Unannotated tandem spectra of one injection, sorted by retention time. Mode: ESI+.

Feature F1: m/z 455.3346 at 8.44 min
140.069 : 0.20
158.961 : 0.15
159.024 : 0.07
181.052 : 0.14
184.889 : 0.08
201.077 : 0.17
239.153 : 0.09
246.133 : 0.17
246.792 : 0.17
269.861 : 0.15
285.687 : 0.07
316.059 : 0.08
319.032 : 0.17
324.036 : 0.13
351.274 : 0.03
399.129 : 0.14
412.848 : 0.08
413.191 : 0.18
414.716 : 0.15
439.891 : 0.14
453.326 : 0.16
455.338 : 1.00

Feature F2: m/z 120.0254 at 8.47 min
99.513 : 1.00
111.021 : 0.62
115.961 : 0.56

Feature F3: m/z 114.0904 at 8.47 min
114.092 : 1.00

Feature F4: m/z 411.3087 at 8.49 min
81.024 : 0.19
138.104 : 0.23
184.890 : 0.15
281.009 : 0.08
291.099 : 0.02
342.784 : 0.16
357.206 : 0.16
365.808 : 0.12
396.359 : 0.23
407.795 : 0.05
409.085 : 0.13
409.214 : 0.17
409.254 : 0.13
411.312 : 1.00

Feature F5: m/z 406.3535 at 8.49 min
88.119 : 0.05
89.059 : 0.46
114.134 : 0.25
117.051 : 0.43
127.121 : 0.58
151.101 : 0.48
158.962 : 0.35
179.090 : 1.00
180.107 : 0.35
199.101 : 0.26
212.248 : 0.16
315.820 : 0.09
349.188 : 0.21
358.895 : 0.30
361.339 : 0.40
364.323 : 0.53
368.227 : 0.31
382.776 : 0.31
386.886 : 0.27
389.331 : 0.37
389.471 : 0.33
390.115 : 0.16
390.203 : 0.33
390.337 : 0.50
390.653 : 0.18
390.708 : 0.17
390.869 : 0.13
392.313 : 0.37
404.722 : 0.32

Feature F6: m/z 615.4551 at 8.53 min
127.147 : 0.21
133.084 : 0.35
144.031 : 0.09
167.109 : 0.26
168.036 : 0.19
221.132 : 0.23
224.944 : 0.34
243.964 : 0.27
283.283 : 0.19
285.818 : 0.23
302.820 : 0.23
302.967 : 0.13
338.250 : 0.37
342.879 : 0.30
377.199 : 0.30
395.722 : 0.32
397.313 : 0.19
400.681 : 0.16
403.108 : 0.14
412.845 : 0.17
419.239 : 0.24
449.324 : 0.18
452.769 : 0.21
479.275 : 0.19
490.837 : 0.17
501.798 : 0.14
501.830 : 0.11
569.120 : 0.27
597.556 : 0.16
606.928 : 0.23
607.440 : 0.41
608.423 : 0.25
609.429 : 0.21
612.485 : 0.13
613.366 : 0.14
615.461 : 1.00

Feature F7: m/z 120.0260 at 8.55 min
88.005 : 1.00

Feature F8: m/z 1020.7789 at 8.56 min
103.072 : 0.53
151.074 : 0.62
156.948 : 0.60
172.139 : 0.30
173.158 : 0.29
185.885 : 0.28
199.171 : 0.33
260.176 : 0.39
284.809 : 0.53
284.931 : 0.52
332.185 : 0.39
348.809 : 0.54
362.780 : 0.39
365.291 : 0.66
406.323 : 0.30
440.755 : 0.28
447.366 : 0.35
470.683 : 0.31
474.217 : 0.34
496.030 : 0.40
534.681 : 0.33
550.373 : 0.40
586.628 : 0.31
587.457 : 0.30
592.062 : 0.28
676.177 : 0.41
738.016 : 0.31
743.410 : 0.27
745.531 : 0.33
781.058 : 0.32
781.519 : 0.34
854.907 : 0.36
896.602 : 0.29
977.035 : 0.34
1017.717 : 0.34
1020.775 : 1.00

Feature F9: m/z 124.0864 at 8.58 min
100.035 : 0.11
124.088 : 1.00

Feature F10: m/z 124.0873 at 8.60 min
105.952 : 0.08
124.087 : 1.00

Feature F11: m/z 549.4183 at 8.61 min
102.066 : 0.45
116.972 : 0.37
150.096 : 0.38
175.036 : 0.44
177.115 : 0.48
184.884 : 0.43
185.127 : 0.42
206.912 : 0.35
220.936 : 0.34
222.141 : 0.51
244.937 : 0.48
257.247 : 0.44
271.055 : 0.43
271.231 : 0.39
280.826 : 0.34
314.898 : 0.34
362.867 : 0.42
386.369 : 0.48
386.858 : 0.41
395.302 : 0.38
425.982 : 0.56
451.846 : 0.35
452.904 : 0.35
479.257 : 0.44
488.668 : 0.51
502.675 : 0.35
516.366 : 0.43
525.490 : 0.36
525.905 : 0.38
527.981 : 0.35
528.517 : 0.34
532.330 : 0.39
540.903 : 1.00
543.381 : 0.46
546.374 : 0.37
547.373 : 0.39

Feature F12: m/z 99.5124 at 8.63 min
99.226 : 1.00

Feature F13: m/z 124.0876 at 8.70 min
83.064 : 0.19
124.086 : 1.00

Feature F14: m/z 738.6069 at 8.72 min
133.097 : 0.54
133.118 : 0.55
145.124 : 1.00
146.126 : 0.50
147.127 : 0.61
166.121 : 0.67
175.134 : 0.57
184.063 : 0.64
191.902 : 0.39
217.180 : 0.54
289.240 : 0.49
291.262 : 0.55
300.873 : 0.64
302.825 : 0.42
345.250 : 0.56
362.299 : 0.57
362.939 : 0.49
382.919 : 0.51
401.266 : 0.39
413.276 : 0.50
424.764 : 0.43
433.408 : 0.59
437.922 : 0.41
449.677 : 0.57
487.066 : 0.40
490.282 : 0.57
498.921 : 0.45
506.420 : 0.47
529.673 : 0.62
617.394 : 0.46
650.512 : 0.46
650.578 : 0.48
669.659 : 0.76
721.573 : 0.41
722.585 : 0.70
724.695 : 0.49

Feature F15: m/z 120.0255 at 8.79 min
102.013 : 0.64
103.054 : 1.00
106.015 : 0.56
111.029 : 0.70

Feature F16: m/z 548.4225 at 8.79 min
82.946 : 0.50
99.087 : 0.35
101.094 : 0.50
115.111 : 1.00
117.096 : 0.49
173.156 : 0.66
183.214 : 0.42
208.912 : 0.45
214.093 : 0.35
214.157 : 0.62
216.927 : 0.35
231.197 : 0.41
233.172 : 0.37
238.855 : 0.39
241.199 : 0.64
243.182 : 0.39
247.989 : 0.53
249.202 : 0.50
262.190 : 0.54
272.194 : 0.56
298.745 : 0.59
312.331 : 0.40
365.290 : 0.35
384.745 : 0.36
405.317 : 0.35
423.343 : 0.47
436.774 : 0.36
439.070 : 0.35
443.890 : 0.56
445.723 : 0.67
535.466 : 0.50
539.901 : 0.35
542.375 : 0.43
545.361 : 0.34
545.402 : 0.34
546.164 : 0.44

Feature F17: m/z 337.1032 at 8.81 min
167.029 : 0.38
190.898 : 0.46
218.891 : 0.11
315.025 : 0.36
319.259 : 0.40
328.922 : 0.22
337.105 : 1.00

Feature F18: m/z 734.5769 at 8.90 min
101.060 : 0.18
108.087 : 0.32
123.047 : 0.33
129.089 : 0.23
148.985 : 0.22
172.111 : 0.22
190.906 : 0.19
196.135 : 0.31
201.125 : 0.21
203.064 : 0.26
226.879 : 0.25
229.119 : 0.23
234.217 : 0.21
242.826 : 0.19
253.219 : 0.18
265.265 : 0.21
272.259 : 0.27
282.284 : 0.48
282.330 : 0.18
283.288 : 0.21
291.214 : 0.23
300.245 : 0.26
300.291 : 0.64
316.144 : 0.20
329.037 : 0.20
349.254 : 0.26
351.256 : 0.24
478.743 : 0.18
499.902 : 0.26
530.775 : 0.20
554.507 : 0.35
559.664 : 0.19
572.520 : 1.00
573.537 : 0.19
619.682 : 0.20
730.538 : 0.20

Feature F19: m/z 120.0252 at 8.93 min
99.511 : 1.00
108.517 : 0.43
117.965 : 0.22

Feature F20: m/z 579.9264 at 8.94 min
99.079 : 0.30
115.113 : 0.52
117.091 : 0.31
124.053 : 0.37
173.154 : 1.00
209.911 : 0.26
211.102 : 0.27
231.203 : 0.25
233.181 : 0.34
241.202 : 0.32
269.731 : 0.34
269.855 : 0.22
271.313 : 0.28
272.192 : 0.31
272.841 : 0.23
291.219 : 0.36
306.899 : 0.23
365.314 : 0.26
389.251 : 0.29
412.856 : 0.24
427.304 : 0.36
430.944 : 0.24
456.834 : 0.31
485.365 : 0.23
560.464 : 0.33
569.437 : 0.27
571.393 : 0.35
571.919 : 0.32
572.905 : 0.27
577.483 : 0.30
577.936 : 0.29

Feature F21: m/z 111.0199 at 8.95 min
88.004 : 0.11
89.000 : 0.39
97.009 : 1.00
98.008 : 0.12
101.012 : 0.35
101.939 : 0.28
109.018 : 0.43

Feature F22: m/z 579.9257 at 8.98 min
101.096 : 0.29
115.112 : 0.34
117.091 : 0.52
134.120 : 0.27
158.969 : 0.28
170.872 : 0.22
173.155 : 0.89
184.886 : 0.49
185.134 : 0.29
191.167 : 0.29
214.160 : 1.00
216.919 : 0.23
231.197 : 0.32
232.244 : 0.32
233.160 : 0.27
243.179 : 0.31
249.203 : 0.27
269.720 : 0.56
272.202 : 0.29
298.729 : 0.22
319.256 : 0.34
327.769 : 0.29
331.218 : 0.30
387.265 : 0.27
444.688 : 0.26
460.859 : 0.26
474.863 : 0.23
481.371 : 0.25
482.850 : 0.31
503.327 : 0.26
505.341 : 0.23
564.468 : 0.26
571.405 : 0.27
571.917 : 0.57
579.927 : 0.27

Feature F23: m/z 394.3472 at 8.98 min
90.973 : 0.29
158.962 : 0.31
161.122 : 0.31
167.109 : 0.30
168.038 : 0.31
168.066 : 0.41
179.089 : 0.26
226.957 : 0.42
256.970 : 0.35
268.971 : 0.29
304.831 : 0.17
322.250 : 0.89
322.311 : 0.34
323.268 : 0.32
325.266 : 0.26
326.870 : 0.23
336.282 : 0.43
336.417 : 0.10
343.863 : 0.28
373.821 : 0.47
377.327 : 0.17
392.202 : 0.29
394.349 : 1.00

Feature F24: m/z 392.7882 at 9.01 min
90.973 : 0.09
112.975 : 0.22
134.097 : 0.51
135.903 : 0.66
149.033 : 0.71
184.889 : 0.60
217.865 : 0.47
226.949 : 0.55
233.877 : 0.07
236.912 : 0.48
261.888 : 0.29
267.099 : 0.60
322.254 : 0.66
323.255 : 1.00
337.120 : 0.35
347.826 : 0.58
348.794 : 0.64
369.788 : 0.07

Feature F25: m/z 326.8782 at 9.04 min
90.977 : 0.34
158.963 : 1.00
185.027 : 0.33
233.898 : 0.45
238.877 : 0.26
239.877 : 0.32
245.006 : 0.56
252.831 : 0.38
255.719 : 0.05
261.891 : 0.60
264.904 : 0.34
266.109 : 0.28
266.142 : 0.37
267.174 : 0.23
279.900 : 0.36
280.869 : 0.31
280.906 : 0.32
281.896 : 0.38
282.842 : 0.42
282.913 : 0.45
283.189 : 0.47
283.902 : 0.38
287.912 : 0.30
292.008 : 0.43
311.230 : 0.18
316.191 : 0.48
325.237 : 0.40
325.351 : 0.32

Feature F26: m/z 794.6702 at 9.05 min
87.081 : 0.28
104.007 : 0.25
115.075 : 0.24
123.080 : 0.21
131.069 : 0.21
133.083 : 0.23
184.890 : 0.21
226.955 : 0.25
227.201 : 0.24
238.854 : 0.28
255.230 : 0.38
260.153 : 0.25
269.246 : 0.30
283.266 : 1.00
284.271 : 0.21
286.817 : 0.26
291.886 : 0.19
306.886 : 0.19
309.283 : 0.19
338.129 : 0.21
365.116 : 0.20
502.302 : 0.28
531.436 : 0.25
549.520 : 0.27
558.142 : 0.25
626.638 : 0.21
659.773 : 0.20
668.580 : 0.19
679.501 : 0.24
699.551 : 0.25
734.813 : 0.20
743.205 : 0.27
764.778 : 0.24
776.283 : 0.28
790.650 : 0.19
794.668 : 0.81

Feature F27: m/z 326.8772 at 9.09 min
90.976 : 1.00
158.966 : 0.33
159.174 : 0.15
159.963 : 0.42
162.911 : 0.48
177.017 : 0.67
185.097 : 0.36
239.876 : 0.55
239.981 : 0.21
240.153 : 0.33
240.869 : 0.25
243.880 : 0.11
256.892 : 0.36
258.888 : 0.43
261.906 : 0.31
264.884 : 0.40
279.906 : 0.32
280.908 : 0.45
282.841 : 0.53
282.901 : 0.34
284.810 : 0.45
284.908 : 0.39
302.921 : 0.32
310.195 : 0.65
325.275 : 0.25

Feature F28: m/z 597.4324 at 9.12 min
99.121 : 0.20
117.088 : 0.14
173.156 : 0.16
219.179 : 0.14
220.919 : 0.19
227.957 : 0.16
232.896 : 0.14
247.207 : 0.19
252.878 : 0.14
269.714 : 0.18
297.277 : 0.12
311.317 : 0.13
390.849 : 0.11
392.800 : 0.19
392.935 : 0.15
410.755 : 0.14
412.756 : 0.09
419.992 : 0.14
423.143 : 0.18
432.754 : 0.17
432.795 : 0.10
458.016 : 0.12
465.985 : 0.19
471.136 : 0.11
480.751 : 0.10
483.907 : 0.12
486.372 : 0.09
516.728 : 0.17
542.802 : 0.14
551.357 : 0.12
555.707 : 0.10
579.285 : 0.13
583.388 : 0.11
594.910 : 0.18
595.623 : 0.20
597.433 : 1.00

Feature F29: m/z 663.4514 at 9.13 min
158.962 : 0.41
164.919 : 0.40
165.990 : 0.42
166.126 : 0.39
168.033 : 0.41
179.115 : 0.57
185.117 : 0.43
250.258 : 0.38
255.232 : 0.42
268.961 : 0.49
274.064 : 0.43
284.858 : 0.38
292.073 : 0.48
327.078 : 0.61
335.757 : 0.50
342.769 : 0.50
383.136 : 0.53
394.066 : 0.39
401.791 : 0.45
424.768 : 0.46
439.207 : 0.36
450.736 : 0.52
451.737 : 0.43
464.390 : 0.65
471.287 : 0.36
495.720 : 0.39
496.266 : 1.00
497.266 : 0.36
499.112 : 0.51
551.325 : 0.72
552.333 : 0.62
607.382 : 0.50
620.411 : 0.35
661.372 : 0.35
661.519 : 0.35
663.444 : 0.81

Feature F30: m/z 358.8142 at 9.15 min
190.901 : 1.00
192.894 : 0.27
206.895 : 0.57
210.912 : 0.48
242.851 : 0.40
261.852 : 0.37
310.900 : 0.50
314.747 : 0.27
342.783 : 0.31
357.190 : 0.52

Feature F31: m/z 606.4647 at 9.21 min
99.046 : 0.43
115.068 : 0.40
115.113 : 0.44
172.142 : 0.48
173.158 : 0.96
184.879 : 0.38
213.934 : 0.39
226.949 : 0.40
233.168 : 1.00
243.189 : 0.50
244.219 : 0.45
256.240 : 0.46
259.259 : 0.47
269.244 : 0.37
272.205 : 0.42
273.114 : 0.43
300.301 : 0.45
301.718 : 0.40
302.216 : 0.46
303.891 : 0.37
315.159 : 0.36
324.266 : 0.41
349.726 : 0.55
365.294 : 0.39
370.361 : 0.50
378.830 : 0.39
398.772 : 0.36
422.366 : 0.48
458.373 : 0.38
541.404 : 0.40
545.380 : 0.40
545.449 : 0.47
546.639 : 0.72
575.358 : 0.40
600.431 : 0.41
600.940 : 0.43

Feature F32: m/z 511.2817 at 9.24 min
111.140 : 0.13
132.939 : 0.34
138.130 : 0.25
142.938 : 0.93
158.962 : 0.20
160.945 : 0.19
216.916 : 0.12
216.936 : 0.20
226.955 : 0.16
231.781 : 0.22
242.841 : 0.08
257.205 : 0.20
271.267 : 0.19
283.169 : 0.24
302.800 : 0.18
306.896 : 0.13
320.856 : 0.12
327.812 : 0.19
331.306 : 0.23
342.217 : 0.17
369.352 : 0.19
381.326 : 0.18
421.044 : 0.23
441.302 : 0.11
442.309 : 0.16
465.736 : 0.13
465.773 : 0.18
469.381 : 0.31
475.747 : 0.14
493.099 : 0.19
493.403 : 0.20
494.411 : 0.16
495.379 : 0.09
509.078 : 0.32
509.377 : 1.00
511.286 : 0.24

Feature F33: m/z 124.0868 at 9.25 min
123.092 : 0.17
123.965 : 0.03
124.037 : 0.10
124.087 : 1.00
124.108 : 0.07

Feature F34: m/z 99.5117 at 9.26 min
97.014 : 0.81
99.513 : 1.00

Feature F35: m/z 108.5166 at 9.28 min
88.002 : 1.00

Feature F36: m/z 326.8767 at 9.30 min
88.978 : 0.21
90.976 : 1.00
104.007 : 0.20
107.969 : 0.14
158.965 : 0.71
190.906 : 0.17
192.878 : 0.21
208.910 : 0.15
220.860 : 0.21
220.910 : 0.17
243.883 : 0.13
246.901 : 0.15
248.033 : 0.14
251.912 : 0.14
261.283 : 0.02
261.894 : 0.10
264.885 : 0.18
279.907 : 0.18
279.940 : 0.18
282.277 : 0.16
302.925 : 0.19
305.894 : 0.14
320.885 : 0.16
325.265 : 0.24

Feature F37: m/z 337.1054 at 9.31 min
132.990 : 1.00
195.101 : 0.53
268.260 : 0.53
279.086 : 0.69

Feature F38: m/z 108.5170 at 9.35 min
91.506 : 0.94
99.509 : 1.00
108.520 : 0.95

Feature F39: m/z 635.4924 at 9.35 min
115.112 : 0.38
116.118 : 0.31
118.971 : 0.36
168.048 : 0.39
173.155 : 1.00
174.156 : 0.40
197.153 : 0.45
206.084 : 0.39
216.933 : 0.35
231.199 : 0.31
243.170 : 0.53
265.918 : 0.34
269.714 : 0.45
272.707 : 0.37
278.718 : 0.45
281.913 : 0.38
284.814 : 0.54
291.225 : 0.33
298.749 : 0.39
314.278 : 0.36
330.236 : 0.34
357.280 : 0.39
412.840 : 0.35
420.975 : 0.32
423.368 : 0.42
429.271 : 0.55
466.706 : 0.36
469.711 : 0.36
485.093 : 0.34
519.692 : 0.35
567.399 : 0.36
620.916 : 0.45
626.978 : 0.41
627.462 : 0.38
633.452 : 0.42
635.487 : 0.40

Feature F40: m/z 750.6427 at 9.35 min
141.163 : 0.33
181.167 : 0.23
186.111 : 0.28
187.110 : 0.31
197.064 : 0.24
204.045 : 0.23
205.237 : 0.35
216.919 : 0.23
226.958 : 0.31
239.249 : 0.33
241.138 : 0.30
244.856 : 0.23
252.164 : 0.28
255.232 : 0.82
269.249 : 0.53
270.244 : 0.29
281.246 : 0.20
283.261 : 1.00
284.262 : 0.40
340.821 : 0.26
344.770 : 0.22
446.811 : 0.20
491.317 : 0.24
496.770 : 0.24
555.927 : 0.23
570.747 : 0.21
578.601 : 0.22
578.759 : 0.21
585.830 : 0.21
616.668 : 0.24
657.456 : 0.24
677.636 : 0.24
742.869 : 0.31
743.069 : 0.30
745.276 : 0.25
750.652 : 0.48

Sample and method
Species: Homo sapiens
Mass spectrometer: maXis
Study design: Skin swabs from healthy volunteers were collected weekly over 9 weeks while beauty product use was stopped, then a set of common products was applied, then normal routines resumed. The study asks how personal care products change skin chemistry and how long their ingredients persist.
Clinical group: healthy
Method: C18 positive ESI, maXis Q-TOF
Time: week 0.5
Material: skin swab, Armpit
Treatment: personal products before study
Dataset: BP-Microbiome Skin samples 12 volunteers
